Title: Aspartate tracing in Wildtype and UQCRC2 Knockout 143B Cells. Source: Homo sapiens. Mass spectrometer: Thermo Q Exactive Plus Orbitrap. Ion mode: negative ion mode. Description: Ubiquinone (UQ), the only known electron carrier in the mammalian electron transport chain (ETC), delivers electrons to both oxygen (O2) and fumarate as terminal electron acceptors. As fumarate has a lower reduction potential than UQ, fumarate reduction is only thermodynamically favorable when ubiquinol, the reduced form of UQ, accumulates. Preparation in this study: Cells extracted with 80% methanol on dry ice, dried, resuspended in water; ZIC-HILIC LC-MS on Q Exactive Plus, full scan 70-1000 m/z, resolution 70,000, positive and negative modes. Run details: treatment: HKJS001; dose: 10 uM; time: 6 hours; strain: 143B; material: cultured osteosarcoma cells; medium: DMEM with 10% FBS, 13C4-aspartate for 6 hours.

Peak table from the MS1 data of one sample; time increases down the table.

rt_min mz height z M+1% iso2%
8.13 96.008 3.2e4 - - -
8.13 110.071 3.0e4 - - -
8.13 137.096 2.4e4 - - -
8.13 405.162 2.4e4 - - -
8.13 349.071 2.2e5 - - -
8.15 94.924 2.3e5 - - -
8.15 168.831 1.5e5 - - -
8.15 348.078 1.0e5 - - -
8.15 312.908 7.5e4 - - -
8.15 209.933 6.3e4 - - -
8.15 166.038 5.8e4 - - -
8.15 178.858 5.4e4 - - -
8.15 177.859 4.5e4 - - -
8.15 307.060 3.8e4 - - -
8.15 110.898 3.7e4 - - -
8.15 247.954 3.4e4 - - -
8.15 218.077 3.3e4 - - -
8.15 132.885 3.1e4 - - -
8.15 127.014 2.7e4 - - -
8.15 268.901 2.7e4 - - -
8.15 188.100 2.5e4 - - -
8.16 330.919 3.6e4 1 17 52
8.18 210.931 2.5e5 - - -
8.18 232.924 1.9e5 - - -
8.18 167.833 1.4e5 - - -
8.18 282.065 1.2e5 - - -
8.18 283.029 1.2e5 - - -
8.18 130.888 7.9e4 - - -
8.18 198.953 6.7e4 - - -
8.18 128.891 6.6e4 - - -
8.18 258.920 6.5e4 - - -
8.18 919.205 5.6e4 - - -
8.18 247.040 5.2e4 - - -
8.18 161.841 5.0e4 - - -
8.18 172.829 4.6e4 - - -
8.18 288.908 3.9e4 - - -
8.18 159.844 3.9e4 - - -
8.18 217.018 3.4e4 - - -
8.18 197.117 3.4e4 - - -
8.18 112.050 3.4e4 - - -
8.18 233.923 3.3e4 - - -
8.18 299.024 2.9e4 - - -
8.18 223.984 2.7e4 - - -
8.18 276.931 2.5e4 - - -
8.18 329.152 2.4e4 - - -
8.18 245.043 1.3e5 - - -
8.18 286.911 9.1e4 - - -
8.18 245.958 5.1e4 - - -
8.18 318.009 3.2e4 - - -
8.18 356.016 2.8e4 - - -
8.18 603.158 2.5e4 - - -
8.18 314.905 2.4e4 - - -
8.20 98.965 2.4e5 - - -
8.20 187.071 1.5e5 - - -
8.20 720.060 1.3e5 1 33 31
8.20 319.006 1.2e5 1 16 39
8.20 361.007 7.8e4 - - -
8.20 119.034 5.6e4 - - -
8.20 99.924 5.0e4 - - -
8.20 215.055 4.3e4 - - -
8.20 420.108 4.2e4 - - -
8.20 177.039 4.0e4 - - -
8.20 479.117 3.9e4 - - -
8.20 274.931 3.6e4 - - -
8.20 360.010 2.7e4 - - -
8.20 322.066 2.6e4 - - -
8.20 304.015 2.4e4 - - -
8.20 258.836 2.4e4 - - -
8.21 238.984 7.5e4 - - -
8.21 598.013 2.5e4 - - -
8.23 258.982 1.1e5 - - -
8.23 793.171 8.3e4 - - -
8.23 273.932 6.5e4 - - -
8.23 240.981 6.5e4 - - -
8.23 226.001 5.6e4 - - -
8.23 168.835 5.2e4 - - -
8.23 88.002 4.3e4 - - -
8.23 135.029 4.0e4 - - -
8.23 282.033 3.8e4 - - -
8.23 275.929 5.5e4 - - -
8.23 272.935 2.7e4 - - -
8.23 246.956 2.4e4 - - -
8.25 231.098 1.6e5 - - -
8.25 154.868 1.5e5 - - -
8.25 132.055 1.4e5 - - -
8.25 260.980 1.3e5 - - -
8.25 542.058 8.3e4 1 15 -
8.25 318.076 7.4e4 - - -
8.25 246.020 5.8e4 - - -
8.25 873.189 3.6e4 - - -
8.25 175.061 3.4e4 - - -
8.25 189.076 3.3e4 - - -
8.25 274.086 3.2e4 - - -
8.25 393.022 3.2e4 1 20 -
8.25 404.014 3.0e4 - - -
8.25 760.078 2.9e4 - - -
8.25 236.958 2.8e4 - - -
8.25 424.033 2.8e4 - - -
8.25 318.041 2.8e4 - - -
8.25 407.035 2.6e4 - - -
8.25 201.076 2.6e4 - - -
8.25 354.053 2.6e4 - - -
8.25 237.955 2.4e4 - - -
8.25 245.077 9.4e4 1 13 -
8.25 333.059 5.1e4 - - -
8.25 316.114 2.5e4 - - -
8.27 134.864 2.5e5 - - -
8.27 191.019 1.8e5 - - -
8.27 135.893 1.8e5 - - -
8.27 181.028 1.4e5 - - -
8.27 136.862 1.3e5 - - -
8.27 164.835 9.5e4 - - -
8.27 139.006 9.4e4 - - -
8.27 137.890 7.2e4 - - -
8.27 201.801 5.8e4 - - -
8.27 173.044 5.7e4 - - -
8.27 93.044 5.5e4 - - -
8.27 185.980 4.6e4 - - -
8.27 293.010 4.2e4 - - -
8.27 831.152 2.9e4 - - -
8.27 308.057 2.3e4 - - -
8.28 385.023 1.2e5 - - -
8.28 220.929 3.3e4 - - -
8.28 387.019 3.2e4 - - -
8.28 391.024 2.9e4 - - -
8.30 349.077 2.5e5 1 21 48
8.30 383.027 1.6e5 - - -
8.30 145.051 1.2e5 - - -
8.30 384.024 1.0e5 - - -
8.30 83.024 8.4e4 - - -
8.30 136.050 6.0e4 - - -
8.30 153.867 5.7e4 - - -
8.30 97.039 5.6e4 - - -
8.30 219.931 5.2e4 - - -
8.30 148.050 5.0e4 - - -
8.30 139.075 4.3e4 - - -
8.30 336.094 4.2e4 - - -
8.30 105.018 4.1e4 - - -
8.30 553.074 3.1e4 - - -
8.30 221.927 2.8e4 - - -
8.30 90.932 2.4e4 - - -
8.30 73.568 2.4e4 - - -
8.32 205.016 2.2e5 - - -
8.32 146.066 1.2e5 - - -
8.32 181.037 1.1e5 - - -
8.32 202.082 9.1e4 - - -
8.32 808.171 7.8e4 - - -
8.32 371.071 7.6e4 1 8 29
8.32 517.127 7.4e4 1 29 51
8.32 218.994 5.1e4 - - -
8.32 158.044 5.0e4 - - -
8.32 158.089 4.8e4 - - -
8.32 162.957 4.7e4 - - -
8.32 309.109 4.4e4 1 18 -
8.32 141.979 3.9e4 - - -
8.32 183.034 3.6e4 - - -
8.32 133.064 3.3e4 - - -
8.32 150.000 3.2e4 - - -
8.32 243.038 2.8e4 - - -
8.33 528.204 2.4e4 - - -
8.34 194.905 6.7e4 - - -
8.34 319.026 6.4e4 - - -
8.34 257.077 6.4e4 1 10 -
8.34 265.020 5.7e4 - - -
8.34 128.047 5.3e4 - - -
8.34 313.100 4.6e4 - - -
8.34 830.152 4.1e4 - - -
8.34 386.022 3.9e4 - - -
8.34 110.043 3.5e4 - - -
8.34 551.078 3.4e4 1 30 -
8.34 356.050 3.3e4 - - -
8.34 211.133 3.2e4 - - -
8.34 368.108 3.2e4 - - -
8.34 402.164 2.5e4 - - -
8.35 241.011 2.8e4 - - -
8.37 457.167 1.8e5 1 21 -
8.37 291.131 1.7e5 - - -
8.37 366.108 6.3e4 - - -
8.37 333.111 5.8e4 - - -
8.37 125.899 5.7e4 - - -
8.37 115.919 4.7e4 - - -
8.37 349.045 3.3e4 - - -
8.37 153.054 3.0e4 - - -
8.37 385.146 2.6e4 - - -
8.37 367.104 2.1e5 - - -
8.37 329.086 1.4e5 1 16 12
8.37 627.220 9.7e4 1 34 22
8.37 607.227 9.0e4 1 22 -
8.37 661.170 3.6e4 - - -
8.37 330.024 3.1e4 - - -
8.37 411.077 2.8e4 - - -
8.37 497.137 2.7e4 - - -
8.37 315.099 2.4e4 - - -
8.39 356.149 2.0e5 1 21 4
8.39 481.163 9.9e4 1 16 -
8.39 181.965 6.8e4 - - -
8.39 110.023 5.9e4 - - -
8.39 182.985 5.8e4 - - -
8.39 156.065 4.6e4 - - -
8.39 219.070 4.4e4 - - -
8.39 422.120 4.1e4 1 19 -
8.39 141.054 3.9e4 - - -
8.39 159.129 3.9e4 - - -
8.39 108.020 3.8e4 - - -
8.39 151.075 3.7e4 - - -
8.39 135.970 3.5e4 - - -
8.39 186.114 3.5e4 - - -
8.39 185.041 3.3e4 - - -
8.39 200.173 3.1e4 - - -
8.42 167.042 2.3e5 - - -
8.42 98.023 2.2e5 - - -
8.42 84.044 1.6e5 - - -
8.42 472.064 9.3e4 - - -
8.42 107.024 8.2e4 - - -
8.42 100.932 7.7e4 - - -
8.42 108.011 7.7e4 - - -
8.42 86.023 6.6e4 - - -
8.42 276.063 6.4e4 - - -
8.42 347.050 5.9e4 - - -
8.42 127.055 5.7e4 - - -
8.42 123.998 5.5e4 - - -
8.42 99.055 5.2e4 - - -
8.42 507.149 5.1e4 1 17 -
8.42 157.129 5.0e4 - - -
8.42 787.115 4.9e4 - - -
8.42 213.142 4.6e4 - - -
8.42 108.044 3.9e4 - - -
8.42 72.992 2.8e4 - - -
8.42 233.067 2.3e4 - - -
8.42 243.966 2.3e4 - - -
8.42 275.088 8.3e4 - - -
8.42 458.125 7.2e4 - - -
8.42 308.032 7.0e4 - - -
8.42 606.166 5.3e4 1 28 24
8.42 383.099 4.9e4 1 12 -
8.42 439.116 4.9e4 - - -
8.42 359.168 3.3e4 - - -
8.42 640.116 3.3e4 1 30 39
8.42 432.128 2.4e4 - - -
8.44 436.112 1.7e5 1 13 -
8.44 124.010 1.6e5 - - -
8.44 116.927 1.3e5 - - -
8.44 168.014 7.1e4 - - -
8.44 460.109 6.1e4 1 16 -
8.44 127.039 4.3e4 - - -
8.44 168.102 4.3e4 - - -
8.44 170.117 3.9e4 - - -
8.44 183.962 3.8e4 - - -
8.44 159.127 3.7e4 - - -
8.44 183.017 3.5e4 - - -
8.44 83.049 3.5e4 - - -
8.44 585.111 3.4e4 - - -
8.44 337.090 2.3e4 - - -
8.44 377.085 1.6e5 1 15 32
8.44 474.060 4.7e4 - - -
8.44 439.054 4.5e4 - - -
8.44 473.063 3.1e4 - - -
8.46 438.114 2.1e5 - - -
8.46 145.068 1.6e5 - - -
8.46 74.023 1.2e5 - - -
8.46 157.115 5.6e4 - - -
8.46 145.076 5.0e4 - - -
8.46 150.000 4.1e4 - - -
8.46 440.111 3.9e4 - - -
8.46 197.154 2.9e4 - - -
8.46 321.130 2.9e4 - - -
8.46 578.948 2.5e4 - - -
8.46 141.018 2.4e4 - - -
8.47 417.060 1.5e5 1 19 20
8.47 451.010 6.8e4 1 26 45
8.47 468.117 3.5e4 - - -
8.47 564.056 3.2e4 1 25 26
8.49 125.005 2.4e5 - - -
8.49 335.095 1.9e5 - - -
8.49 286.977 1.0e5 - - -
8.49 125.899 7.7e4 - - -
8.49 106.979 7.4e4 - - -
8.49 145.079 7.0e4 - - -
8.49 116.034 7.0e4 - - -
8.49 270.076 6.9e4 - - -
8.49 81.952 5.6e4 - - -
8.49 135.893 5.2e4 - - -
8.49 335.052 4.1e4 - - -
8.49 187.971 3.6e4 - - -
8.49 221.117 3.1e4 - - -
8.49 294.054 2.7e4 - - -
8.49 328.022 2.5e4 - - -
8.49 418.000 6.3e4 - - -
8.49 429.956 6.2e4 - - -
8.49 543.000 3.8e4 1 30 30
8.49 576.952 3.6e4 - - -
8.49 482.091 2.9e4 - - -
8.51 396.005 1.8e5 1 21 23
8.51 165.018 1.1e5 - - -
8.51 125.003 8.8e4 - - -
8.51 189.052 8.4e4 - - -
8.51 100.075 8.2e4 - - -
8.51 126.055 7.2e4 - - -
8.51 521.033 5.7e4 - - -
8.51 145.118 5.6e4 - - -
8.51 431.951 4.1e4 - - -
8.51 251.017 3.5e4 - - -
8.51 164.115 3.5e4 - - -
8.51 110.974 3.4e4 - - -
8.51 117.074 2.8e4 - - -
8.51 404.104 2.8e4 - - -
8.51 374.036 2.7e4 - - -
8.52 302.099 1.8e5 1 20 -
8.52 499.051 1.2e5 1 8 14
8.52 235.075 5.2e4 - - -
8.52 430.954 3.1e4 - - -
8.54 287.981 7.2e4 - - -
8.54 99.044 5.3e4 - - -
8.54 96.976 4.4e4 - - -
8.54 213.112 4.0e4 - - -
8.54 193.072 3.4e4 - - -
8.54 474.114 3.4e4 - - -
8.54 232.059 2.5e4 - - -
8.54 624.065 4.7e4 - - -
8.54 600.055 3.2e4 1 27 -
8.56 106.040 2.4e5 - - -
8.56 313.071 1.3e5 - - -
8.56 243.061 9.1e4 - - -
8.56 453.059 7.9e4 1 32 22
8.56 578.088 7.1e4 1 28 -
8.56 487.010 5.9e4 1 34 41
8.56 74.992 5.8e4 - - -
8.56 530.172 4.9e4 - - -
8.56 249.055 4.0e4 - - -
8.56 84.008 3.7e4 - - -
8.56 475.054 3.0e4 - - -
8.56 186.157 2.9e4 - - -
8.56 292.045 2.5e4 - - -
8.56 453.073 1.8e5 1 15 -
8.56 434.101 9.0e4 - - -
8.56 556.105 3.9e4 1 34 -
8.56 612.025 3.3e4 1 38 62
8.56 682.117 3.1e4 - - -
8.56 618.251 2.4e4 - - -
8.58 190.062 5.7e4 - - -
8.58 127.014 3.1e4 - - -
8.61 157.115 6.2e4 - - -
8.61 265.086 6.1e4 - - -
8.61 105.018 5.4e4 - - -
8.61 88.002 3.8e4 - - -
8.61 406.001 3.4e4 - - -
8.61 142.086 3.4e4 - - -
8.61 149.985 3.0e4 - - -
8.61 328.046 3.1e4 - - -
8.63 107.035 2.3e5 - - -
8.63 328.058 1.9e5 1 13 -
8.63 130.040 1.0e5 - - -
8.63 262.076 6.9e4 - - -
8.63 635.142 4.5e4 - - -
8.63 99.007 4.4e4 - - -
8.63 92.024 4.3e4 - - -
8.63 105.033 4.0e4 - - -
8.63 192.102 3.8e4 - - -
8.63 135.055 3.8e4 - - -
8.63 167.056 3.7e4 - - -
8.63 328.127 3.6e4 - - -
8.63 143.034 3.5e4 - - -
8.63 95.024 3.4e4 - - -
8.63 124.051 3.0e4 - - -
8.63 306.120 2.8e4 - - -
8.63 179.070 2.4e4 - - -
8.63 325.990 2.3e4 - - -
8.63 613.160 1.0e5 - - -
8.65 122.984 2.2e5 - - -
8.65 614.157 2.0e5 1 32 11
8.65 125.898 7.1e4 - - -
8.65 123.055 5.0e4 - - -
8.65 215.128 4.8e4 - - -
8.65 306.016 4.2e4 - - -
8.65 91.039 3.1e4 - - -
8.65 243.196 2.6e4 - - -
8.65 211.170 2.4e4 - - -
8.68 95.960 2.4e5 - - -
8.68 152.533 1.9e5 - - -
8.68 796.226 8.8e4 1 64 -
8.68 311.092 7.5e4 - - -
8.68 306.047 7.3e4 - - -
8.68 146.060 6.1e4 - - -
8.68 304.060 5.6e4 - - -
8.68 310.078 3.8e4 - - -
8.68 137.034 3.7e4 - - -
8.68 344.032 3.5e4 - - -
8.68 673.207 3.3e4 - - -
8.68 521.131 2.8e4 - - -
8.70 210.087 1.4e5 - - -
8.70 76.519 1.1e5 - - -
8.70 160.006 8.3e4 - - -
8.70 175.024 5.5e4 - - -
8.70 179.045 5.5e4 - - -
8.70 242.078 4.7e4 - - -
8.70 162.957 4.0e4 - - -
8.70 136.039 3.9e4 - - -
8.70 159.129 3.7e4 - - -
8.70 144.073 2.9e4 - - -
8.71 361.996 9.8e4 - - -
